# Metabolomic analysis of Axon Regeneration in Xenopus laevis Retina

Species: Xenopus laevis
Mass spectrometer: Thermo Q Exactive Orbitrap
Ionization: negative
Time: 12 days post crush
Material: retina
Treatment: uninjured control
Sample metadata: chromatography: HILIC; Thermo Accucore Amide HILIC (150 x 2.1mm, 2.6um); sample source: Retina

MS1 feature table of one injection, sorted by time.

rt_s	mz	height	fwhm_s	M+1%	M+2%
122	326.8302	3.5e3	10	-	-
122	87.7181	3.3e3	17	-	-
122	91.8757	3.1e3	23	-	-
122	181.8600	3.0e3	36	-	-
123	220.7664	4.8e4	4	-	-
123	80.9155	1.7e4	8	-	-
123	102.9556	1.6e4	4	-	-
123	260.8275	1.2e4	6	-	-
123	258.9160	9.3e3	6	-	-
123	89.0231	4.2e3	13	-	-
123	124.9539	3.9e3	24	-	-
123	265.8773	3.7e3	13	-	-
128	199.8230	5.2e4	8	-	-
128	178.8797	2.9e4	5	-	-
128	235.8053	2.1e4	6	-	-
128	105.9592	1.8e4	8	-	-
128	138.0045	1.8e4	4	-	-
128	258.8295	1.2e4	6	-	-
128	250.7389	1.1e4	15	-	-
128	266.7794	6.9e3	13	-	-
128	270.7745	5.0e3	20	-	-
128	131.0339	3.6e3	4	-	-
129	313.6958	4.9e4	17	-	-
129	187.8936	9.9e3	25	-	-
129	102.9008	4.4e3	4	-	-
129	317.6919	3.4e3	16	-	-
130	142.8956	4.7e4	8	-	-
130	144.9908	3.7e4	23	-	-
130	188.8435	1.1e4	20	-	-
130	146.8909	7.0e3	16	-	-
130	197.9225	4.0e3	27	-	-
132	237.7648	3.1e4	21	-	-
132	311.1688	1.3e4	14	-	-
132	331.6552	1.3e4	17	-	-
132	244.7556	1.1e4	21	-	-
132	186.8455	1.1e4	16	-	-
132	329.6573	1.1e4	12	-	-
132	268.7532	6.8e3	16	-	-
132	332.9221	6.4e3	14	-	-
132	144.8533	6.1e3	21	-	-
132	382.1635	5.1e3	14	-	-
132	228.0511	4.5e3	15	-	-
132	281.7147	4.0e3	17	-	-
132	327.6596	3.8e3	14	-	-
132	241.7514	3.7e3	9	-	-
132	205.7916	3.4e3	10	-	-
135	208.7861	6.4e4	15	-	-
135	198.8078	6.0e4	23	9	-
135	186.0013	5.7e4	8	-	-
135	128.9585	5.7e4	8	-	-
135	283.7099	5.6e4	16	-	-
135	80.9155	5.6e4	7	-	-
135	311.6977	5.4e4	17	-	-
135	189.9309	5.1e4	8	-	-
135	78.9176	5.1e4	7	-	-
135	137.0081	5.0e4	7	-	-
135	142.8956	4.9e4	8	-	-
135	289.7028	4.8e4	17	-	-
135	190.9999	4.7e4	9	-	-
135	170.8701	4.3e4	8	-	-
135	203.8192	4.1e4	15	-	-
135	209.8333	3.9e4	4	-	-
135	248.9604	3.6e4	12	-	-
135	158.8458	3.6e4	8	-	-
135	105.9592	2.7e4	5	-	-
135	102.9556	2.7e4	6	-	-
135	315.6937	2.4e4	17	-	-
135	144.8939	2.0e4	29	-	-
135	197.8893	2.0e4	4	-	-
135	182.8960	1.9e4	10	-	-
135	118.0134	1.7e4	7	-	-
135	309.6997	1.7e4	17	-	-
135	351.9107	1.5e4	12	-	-
135	144.8926	1.5e4	26	-	-
135	259.8163	1.4e4	15	-	-
135	117.0182	1.4e4	8	-	-
135	834.5090	1.3e4	9	-	-
135	197.9628	1.3e4	8	-	-
135	258.9160	1.3e4	4	-	-
135	251.7868	1.3e4	13	-	-
135	264.7644	1.2e4	17	-	-
135	231.0708	1.2e4	4	-	-
135	262.7668	1.2e4	8	-	-
135	268.7771	1.2e4	8	-	-
135	252.7367	1.2e4	10	-	-
135	266.7617	1.1e4	5	-	-
135	170.9434	1.0e4	8	-	-
135	210.7831	1.0e4	5	-	-
135	188.9325	9.7e3	13	-	-
135	163.8461	9.6e3	8	-	-
135	292.7527	9.6e3	9	-	-
135	287.0782	9.6e3	13	-	-
135	172.0819	9.2e3	9	-	-
135	249.7891	9.2e3	8	-	-
135	100.9038	8.7e3	17	-	-
135	156.9957	8.5e3	4	-	-
135	238.9315	8.4e3	22	-	-
135	145.9408	8.4e3	10	-	-
135	203.8439	8.4e3	9	-	-
135	215.8681	8.3e3	8	-	-
135	336.8591	8.3e3	7	-	-
135	161.8490	8.3e3	9	-	-
135	353.9084	8.1e3	10	-	-
135	273.7416	7.7e3	16	-	-
135	253.7842	7.5e3	9	-	-
135	171.8469	7.5e3	16	-	-
135	154.9227	7.1e3	4	-	-
135	248.7409	7.0e3	7	-	-
135	297.1531	7.0e3	8	-	-
135	181.8992	7.0e3	12	-	-
135	171.8702	6.8e3	8	-	-
135	202.7957	6.6e3	13	-	-
135	214.8200	6.3e3	12	-	-
135	333.6531	6.1e3	12	-	-
135	291.7001	6.0e3	14	-	-
135	229.8150	5.8e3	10	-	-
135	194.9237	5.7e3	20	-	-
135	288.0878	5.7e3	14	-	-
135	169.8733	5.7e3	10	-	-
135	110.9326	5.7e3	15	-	-
135	145.9488	5.5e3	8	-	-
135	265.8511	5.4e3	12	-	-
135	238.8581	5.3e3	5	-	-
135	299.7718	5.2e3	15	-	-
135	329.1314	5.0e3	13	-	-
135	179.8396	4.7e3	7	-	-
135	179.8410	4.2e3	17	-	-
135	174.8641	4.1e3	14	-	-
135	278.7115	4.1e3	12	-	-
135	272.7493	4.0e3	15	-	-
135	267.9530	4.0e3	9	-	-
135	231.8127	4.0e3	12	-	-
135	249.9420	4.0e3	13	-	-
135	303.7667	3.6e3	9	-	-
135	427.1077	3.5e3	9	-	-
135	161.8837	3.4e3	9	-	-
135	135.9119	3.3e3	9	-	-
135	153.9324	3.2e3	14	-	-
135	279.7562	3.2e3	9	-	-
135	148.9043	3.1e3	15	-	-
136	173.0843	3.3e4	6	-	-
136	146.9377	3.3e4	5	-	-
136	231.9315	1.9e4	15	-	-
136	172.0910	1.6e4	14	-	-
136	167.8507	1.4e4	15	-	-
136	290.7546	1.3e4	20	-	-
136	270.7512	8.8e3	16	-	-
136	288.7565	6.5e3	25	-	-
136	789.4859	5.0e3	7	-	-
137	136.9088	1.3e4	16	-	-
137	196.9465	1.0e4	13	-	-
137	158.9777	7.4e3	13	-	-
137	245.9472	5.9e3	12	-	-
137	248.8870	5.2e3	12	-	-
137	118.9297	5.0e3	13	-	-
137	789.4652	5.0e3	5	-	-
137	172.1094	4.7e3	12	-	-
137	216.8215	4.7e3	12	-	-
137	265.9508	4.5e3	17	-	-
137	183.8476	3.9e3	8	-	-
137	172.0641	3.7e3	7	-	-
137	156.8725	3.5e3	9	-	-
137	194.8551	3.4e3	7	-	-
137	172.0980	2.9e3	10	-	-
139	199.8230	4.5e4	4	-	-
139	78.9176	4.4e4	4	-	-
139	84.9499	4.1e4	5	-	-
139	271.7437	4.0e4	21	-	-
139	102.9556	2.5e4	4	-	-
139	118.0134	2.3e4	5	-	-
139	105.9592	2.2e4	5	-	-
139	247.7494	1.3e4	21	-	-
139	387.0780	9.8e3	7	-	-
139	349.9128	7.5e3	15	-	-
139	273.8273	7.3e3	13	-	-
139	275.8242	6.8e3	16	-	-
139	356.6808	5.8e3	21	-	-
139	75.0074	5.3e3	8	-	-
139	452.9231	4.0e3	8	-	-
139	123.9102	3.7e3	16	-	-
140	144.9908	3.5e4	7	-	-
140	172.0832	2.2e4	12	-	-
140	307.9608	1.6e4	8	-	-
140	169.8488	1.6e4	9	-	-
140	156.0558	1.4e4	8	-	-
140	98.9056	1.2e4	38	-	-
140	190.0035	1.0e4	16	-	-
140	121.9119	9.8e3	8	-	-
140	358.6789	7.0e3	19	-	-
140	187.8620	6.6e3	12	-	-
140	387.0261	5.6e3	16	-	-
140	231.8290	4.7e3	30	-	-
140	159.0065	3.7e3	18	-	-
140	87.7208	3.6e3	20	-	-
140	220.0996	3.6e3	8	-	-
140	230.9859	3.4e3	7	-	-
140	438.2431	3.3e3	4	-	-
145	80.9155	2.0e4	5	-	-
146	144.9908	4.6e4	6	-	-
147	255.8222	6.5e4	4	-	-
